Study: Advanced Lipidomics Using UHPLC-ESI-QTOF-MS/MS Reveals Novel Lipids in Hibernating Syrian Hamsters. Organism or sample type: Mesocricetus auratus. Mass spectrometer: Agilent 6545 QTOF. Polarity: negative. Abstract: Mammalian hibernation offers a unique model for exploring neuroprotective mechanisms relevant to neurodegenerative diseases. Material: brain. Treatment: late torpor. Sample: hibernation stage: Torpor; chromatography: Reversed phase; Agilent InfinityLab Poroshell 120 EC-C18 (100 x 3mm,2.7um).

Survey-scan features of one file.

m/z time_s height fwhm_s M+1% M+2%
940.000 623 2.4e4 96 - -
880.618 628 2.6e4 10 46 21
789.572 629 9.8e3 10 44 14
906.633 633 1.4e4 10 52 20
832.606 641 7.5e3 14 52 -
750.544 642 4.0e4 11 49 14
832.546 643 7.6e3 12 51 19
815.588 650 1.5e4 15 - -
938.549 650 8.0e3 11 54 -
774.544 651 1.3e5 10 44 -
118.924 651 1.5e4 91 - -
856.546 651 2.0e4 11 51 -
100.967 653 3.5e4 257 - -
699.520 660 1.6e4 11 - -
313.077 660 1.4e4 11 29 16
223.028 660 5.0e4 12 17 11
239.059 660 2.9e4 12 20 14
165.040 660 1.2e4 11 15 10
864.623 661 1.7e4 9 53 18
804.611 662 1.3e4 15 - -
858.562 662 1.7e4 13 56 17
776.560 663 1.1e5 12 44 11
890.639 663 8.9e4 9 49 17
782.531 664 1.0e4 10 50 -
700.528 664 6.0e4 11 39 10
770.615 670 1.7e5 7 45 11
806.592 670 6.2e4 7 43 42
830.635 670 3.6e4 7 46 -
884.607 670 1.5e4 7 57 -
912.637 670 1.0e4 8 59 18
792.554 671 2.2e4 6 52 -
836.623 671 1.5e4 7 38 12
930.597 671 8.8e3 7 55 21
833.611 671 9.0e4 7 49 -
835.616 673 1.4e4 8 - -
859.626 673 5.2e4 5 46 17
856.640 673 2.9e4 9 44 16
910.623 673 9.5e3 5 55 -
796.631 674 1.0e5 5 47 13
832.607 674 4.0e4 5 - -
882.645 674 1.7e4 5 46 -
862.638 674 8.2e3 5 47 16
890.549 674 2.0e4 11 53 17
1524.179 674 9.3e3 4 93 42
725.534 675 1.9e4 6 - -
876.623 675 1.2e4 5 48 38
902.639 675 9.1e3 5 57 23
726.545 675 4.8e5 8 46 10
808.548 676 6.6e4 10 42 12
750.545 677 2.9e5 6 46 10
1292.086 677 9.1e3 5 87 41
914.549 677 1.1e4 7 55 25
832.547 678 3.9e4 7 50 18
1130.079 678 9.6e3 4 79 33
842.727 678 7.8e3 7 56 19
624.560 678 4.2e6 7 52 10
564.536 678 2.5e5 6 38 7
610.540 678 7.4e3 7 42 16
650.552 679 5.3e4 8 36 7
848.807 679 1.7e4 7 57 18
724.518 679 9.0e3 7 - -
627.534 679 3.5e5 7 37 7
678.529 679 1.3e5 7 40 8
820.775 679 1.1e4 7 57 18
649.555 679 1.0e4 8 - -
696.486 679 7.6e3 7 51 -
600.513 680 1.8e5 6 38 35
675.520 682 7.1e4 6 44 10
817.643 682 3.8e4 5 45 13
899.646 682 8.4e3 6 56 17
776.559 683 2.0e4 6 47 -
820.607 684 1.2e5 5 45 -
902.610 684 3.0e4 5 50 16
984.612 684 1.2e4 5 53 18
796.630 685 4.2e4 4 47 13
856.651 685 9.6e3 5 45 -
832.606 685 9.2e3 4 49 42
896.639 686 1.1e4 7 57 16
859.625 686 9.7e3 5 61 28
822.645 687 5.7e4 5 48 14
882.666 687 1.1e4 5 62 20
858.623 687 1.0e4 4 - -
814.641 688 6.3e4 4 48 13
754.619 688 1.7e4 4 45 13
790.596 688 1.2e4 4 46 41
701.536 689 1.5e5 4 43 9
817.620 689 1.2e4 4 50 20
752.559 689 5.5e4 14 43 11
816.576 690 1.1e4 17 - -
906.634 690 7.0e4 4 49 18
840.656 690 2.5e4 4 51 16
846.624 691 4.2e5 7 52 12
794.570 691 1.4e5 4 43 12
876.572 691 1.4e4 5 55 16
704.544 691 1.2e4 5 39 9
590.551 691 1.0e4 4 37 9
650.573 691 2.4e5 4 41 9
928.626 691 9.2e4 7 48 13
651.520 691 1.3e4 4 40 -
653.547 691 1.3e4 6 38 11
764.559 691 9.1e3 5 41 13
626.528 691 8.6e3 5 - -
1010.628 692 2.6e4 8 49 16
1092.630 692 8.4e3 9 57 -
529.461 692 2.4e4 7 37 9
465.306 694 2.0e4 38 30 -
842.592 694 1.6e4 16 - -
872.638 694 3.7e4 5 - -
954.640 694 9.8e3 5 56 17
676.587 694 9.4e3 5 49 11
772.631 695 9.1e4 3 44 11
832.651 695 2.3e4 3 49 -
914.653 695 7.5e3 4 60 -
808.606 695 2.4e4 4 45 38
423.419 695 2.1e4 8 30 -
851.592 695 1.1e4 3 - -
843.595 695 7.9e3 15 55 27
744.554 696 1.3e5 4 41 10
835.626 696 2.5e4 4 49 16
826.557 696 2.4e4 4 49 13
908.560 696 8.2e3 4 57 21
798.646 696 3.8e4 4 50 14
775.597 696 2.4e4 3 55 19
834.622 696 1.4e4 4 - -
916.655 696 1.2e4 3 54 20
858.665 696 1.1e4 4 53 20
459.326 696 9.6e3 46 42 -
714.543 696 9.1e3 4 44 11
677.535 696 7.4e3 4 52 -
890.640 697 3.1e5 3 51 16
972.641 697 7.9e3 3 61 -
626.572 697 8.1e4 4 36 8
776.560 697 2.4e4 4 - -
869.649 697 1.4e4 4 - -
629.547 697 7.8e3 4 45 11
223.028 698 2.3e5 3 - -
239.059 698 1.4e5 3 18 11
313.077 698 7.0e4 3 29 16
165.040 698 4.6e4 3 13 7
224.028 698 4.0e4 3 - -
866.672 698 3.7e4 4 51 15
225.025 698 2.3e4 3 12 -
297.046 698 2.2e4 3 31 16
149.009 698 1.9e4 3 - -
842.625 698 1.4e4 4 65 -
806.650 698 9.5e3 4 49 -
834.562 698 8.4e3 15 51 16
770.570 698 8.7e4 4 45 11
852.574 698 1.8e4 4 55 17
1264.298 698 9.5e3 3 123 -
784.630 699 4.3e4 4 48 13
820.607 699 1.3e4 4 49 43
844.646 699 1.3e4 3 42 -
810.646 699 1.1e5 3 46 12
873.642 699 3.2e4 4 51 13
870.664 699 2.5e4 4 53 -
740.559 699 1.7e4 4 40 12
952.670 699 9.1e3 3 52 -
777.564 700 1.6e4 6 - -
801.609 700 5.5e4 4 45 13
908.650 700 4.5e4 3 50 18
283.263 702 2.4e5 398 16 -
816.657 702 9.3e4 3 48 13
623.572 702 3.2e4 5 40 10
792.612 702 3.0e4 3 47 38
756.635 702 1.9e4 3 51 13
824.661 702 1.5e4 4 47 -
870.630 702 9.7e3 2 47 -
638.572 703 8.6e4 3 38 9
819.635 703 3.6e4 3 50 15
641.547 703 1.7e4 3 42 10
898.658 703 1.0e4 4 56 22
614.528 703 8.2e3 3 42 33
892.655 704 1.3e5 3 55 16
842.671 704 2.5e4 3 48 14
112.985 704 1.1e4 37 - -
683.525 704 5.7e4 3 44 13
141.016 704 2.7e4 17 - -
804.591 705 3.8e4 6 48 12
886.593 705 8.3e3 5 52 -
409.276 705 3.3e4 168 32 10
817.604 705 2.9e4 3 49 -
820.580 705 9.6e3 3 50 -
311.294 705 7.5e3 40 - -
860.579 706 8.1e4 3 51 14
854.671 706 2.0e4 3 53 17
407.280 706 1.6e4 45 - -
857.649 706 8.3e3 4 - -
529.463 707 1.8e6 4 37 7
778.577 707 4.0e5 3 47 12
709.541 707 1.2e5 3 42 11
843.619 707 3.5e4 4 49 15
942.581 707 3.2e4 3 48 15
1024.584 707 1.2e4 3 52 19
118.923 707 1.1e4 14 - -
830.626 707 9.3e3 5 67 -
469.302 707 8.9e3 47 - -
664.587 708 1.3e4 4 48 13
868.686 708 8.2e3 3 57 -
702.543 708 7.9e3 3 - -
223.027 709 2.4e5 2 - -
239.059 709 1.3e5 2 19 11
313.077 709 6.9e4 2 26 16
165.040 709 4.6e4 2 12 8
224.028 709 3.6e4 2 - -
225.025 709 2.3e4 2 10 -
297.046 709 2.1e4 3 33 20
149.009 709 2.0e4 2 10 -
1338.316 709 8.8e3 2 133 -
974.568 709 7.5e3 2 46 -
810.563 709 6.1e4 3 41 11
892.565 709 2.1e4 2 45 16
786.645 709 1.6e4 3 45 12
812.661 709 1.3e4 2 52 16
869.634 709 7.5e3 3 59 -
728.560 710 4.4e5 3 41 9
727.552 710 1.8e5 3 - -
659.524 710 2.6e4 3 40 -
1554.231 711 1.1e5 2 103 48
627.519 711 3.1e4 3 38 9
1528.213 711 2.3e4 3 91 45
956.613 711 1.3e4 4 61 -
958.626 711 1.0e4 4 56 22
824.663 711 1.8e6 3 50 14
798.648 711 8.1e5 3 48 13
754.576 711 5.5e5 4 48 11
884.684 711 3.8e5 3 58 15
887.659 711 2.3e5 3 50 14
858.668 711 1.9e5 3 47 -
861.643 711 1.9e5 4 58 18
860.641 711 1.3e5 4 - -
1580.246 711 1.1e5 2 100 51
966.686 711 6.0e4 4 54 16
938.654 711 4.9e4 3 53 -
940.669 711 3.5e4 4 47 18
912.638 711 2.1e4 4 57 17
984.644 711 1.7e4 3 59 22
1624.315 711 1.6e4 2 102 51
1650.331 711 1.4e4 2 104 56
880.649 711 1.2e4 4 48 26
834.623 712 5.9e4 4 47 52
906.664 712 2.4e4 4 57 24
685.541 712 1.6e5 3 43 9
1048.688 712 1.0e4 5 60 21
836.579 713 6.0e4 5 46 14
653.537 713 3.4e5 3 47 -
467.302 713 8.9e4 44 31 -
527.482 713 2.6e4 3 40 -
521.367 713 1.9e4 29 37 17
437.435 713 1.9e4 5 31 6
918.581 713 1.8e4 6 56 21
832.642 713 1.0e4 4 54 -
277.183 713 9.5e3 384 - -
629.491 713 7.8e3 2 44 39
479.323 714 1.5e5 22 30 11
579.393 714 6.6e4 16 42 19
507.353 714 1.3e4 22 40 19
703.553 714 1.2e6 3 43 11
655.563 714 1.1e5 2 39 8
628.543 714 4.2e4 2 42 38
679.507 714 2.4e4 2 44 41
652.590 714 9.9e5 3 43 10
223.028 714 1.9e5 2 - -
239.059 714 1.1e5 2 19 11
780.591 714 6.2e4 4 45 12
313.077 714 5.0e4 2 28 17
165.040 714 3.6e4 2 14 7
592.566 714 3.2e4 3 37 9
224.028 714 2.9e4 2 - -
297.046 714 1.8e4 3 25 14
225.025 714 1.8e4 2 13 -
149.009 714 1.5e4 2 - -
681.573 714 1.4e4 5 - -
862.594 714 1.2e4 3 50 19
678.604 715 1.4e5 5 49 12
679.551 715 8.5e4 4 44 -
868.690 715 1.1e6 3 53 15
808.668 715 2.7e5 3 46 12
871.686 715 2.6e5 3 45 -
844.645 715 1.2e5 3 57 44
950.691 715 9.0e4 3 56 15
842.672 715 7.9e4 3 50 -
922.659 715 3.4e4 3 52 -
1032.693 715 1.9e4 3 59 20
782.650 715 1.8e4 3 43 13
818.627 715 8.2e3 3 53 46
968.651 715 7.6e3 3 72 -
953.694 716 3.3e4 3 - -
1035.696 716 1.2e4 3 - -
527.446 716 3.6e4 3 36 -
704.620 717 3.2e5 3 45 10
826.678 717 3.1e5 3 51 12
886.699 717 7.6e4 3 50 14
862.656 717 3.9e4 3 - -
707.594 717 2.4e4 3 48 11
908.682 717 8.8e3 3 55 23
800.663 718 4.6e5 3 53 12
860.683 718 1.3e5 3 48 -
863.658 718 9.2e4 3 52 16
836.638 718 5.7e4 3 48 -
889.673 718 4.2e4 3 51 18
942.686 718 3.7e4 3 51 17
968.701 718 2.1e4 3 61 24
772.585 718 1.7e4 3 48 12
914.654 718 1.6e4 3 47 17
882.664 718 1.3e4 3 48 -
758.591 718 1.1e4 3 53 14
1024.688 718 9.4e3 3 59 21
644.598 718 8.4e3 3 47 -
838.676 718 7.5e4 3 51 12
874.659 718 4.6e4 3 - -
803.626 718 4.1e4 3 47 13
798.601 718 2.6e4 3 41 -
898.698 718 1.4e4 3 54 -
742.575 718 1.1e4 3 52 12
812.663 719 3.9e5 3 56 13
223.027 719 1.5e5 2 16 10
875.659 719 8.7e4 3 45 12
239.059 719 8.0e4 3 20 12
313.077 719 4.3e4 2 25 15
829.641 719 4.0e4 3 47 14
954.689 719 3.4e4 3 48 -
165.040 719 2.6e4 2 - -
901.673 719 1.9e4 3 40 13
768.590 719 1.5e4 4 49 12
297.046 719 1.4e4 3 - -
894.665 719 1.4e4 3 47 16
926.655 719 1.2e4 2 59 -
149.009 719 1.1e4 3 - -
1036.692 719 8.8e3 3 58 -
956.659 719 8.7e3 5 64 34
848.641 719 6.4e4 3 47 37
900.671 719 1.3e4 4 - -
806.605 720 3.0e4 4 51 16
729.567 720 8.9e3 3 55 -
870.705 721 3.1e5 3 57 17
873.684 721 9.4e4 3 - -
810.683 721 6.7e4 3 50 -
654.603 721 5.1e4 3 40 11
680.619 721 2.3e4 3 46 13
924.675 721 2.2e4 2 50 -
1002.751 721 7.5e3 3 64 -
846.660 721 6.4e4 3 82 -
844.688 721 6.2e4 3 55 -
952.706 721 2.8e4 3 58 -
784.666 721 1.4e4 3 54 15
820.643 721 1.3e4 3 52 42
1034.709 721 9.3e3 3 - -
711.557 722 7.4e4 3 46 -
473.399 722 5.4e4 15 31 6
882.703 722 2.5e4 3 59 18
845.635 722 1.4e4 2 - -
724.645 722 1.3e4 3 47 17
698.629 722 1.2e4 3 42 -
822.680 722 7.4e3 2 52 -
692.619 723 7.5e4 4 45 11
873.704 723 4.4e4 2 - -
666.604 723 4.1e4 2 48 15
856.687 723 2.3e4 3 57 20
695.594 723 1.1e4 4 51 -
669.578 723 9.0e3 3 56 -
859.664 723 7.6e3 3 69 29
955.708 723 1.2e4 3 - -
980.017 724 5.8e5 879 20 -
713.572 724 1.8e5 3 43 10
689.528 724 9.7e3 3 42 37
874.703 724 2.5e4 4 46 -
706.635 724 2.1e4 4 44 13
367.357 724 1.4e4 30 - -
814.677 725 7.1e4 3 45 13
850.654 725 1.8e4 3 54 -
651.604 725 1.7e4 3 42 12
421.296 725 1.4e4 207 32 -
381.372 725 9.2e3 25 27 -
956.707 725 8.5e3 4 54 24
451.451 725 2.9e4 4 31 7
731.582 725 2.8e4 2 48 11
986.757 725 1.6e4 2 66 22
877.673 725 1.4e4 3 52 16
718.634 725 9.7e3 3 51 13
756.591 726 2.1e5 4 45 11
838.594 726 4.2e4 4 45 14
852.692 726 3.4e4 3 51 15
920.597 726 1.7e4 4 49 17
1012.773 726 1.4e4 2 68 24
826.679 726 6.6e5 3 52 13
886.699 726 1.4e5 3 51 14
889.674 726 1.4e5 3 49 13
862.654 726 1.4e5 3 48 43
968.701 726 5.0e4 3 55 17
940.670 726 2.6e4 3 57 18
908.680 726 2.1e4 3 57 18
1050.704 726 1.4e4 3 58 18
1072.686 726 9.7e3 3 59 21
990.682 726 8.4e3 3 62 23
986.659 726 8.4e3 3 68 33
782.607 727 1.2e5 4 46 11
687.556 727 6.1e4 3 42 -
775.612 727 3.7e4 105 60 28
864.610 727 2.5e4 4 52 14
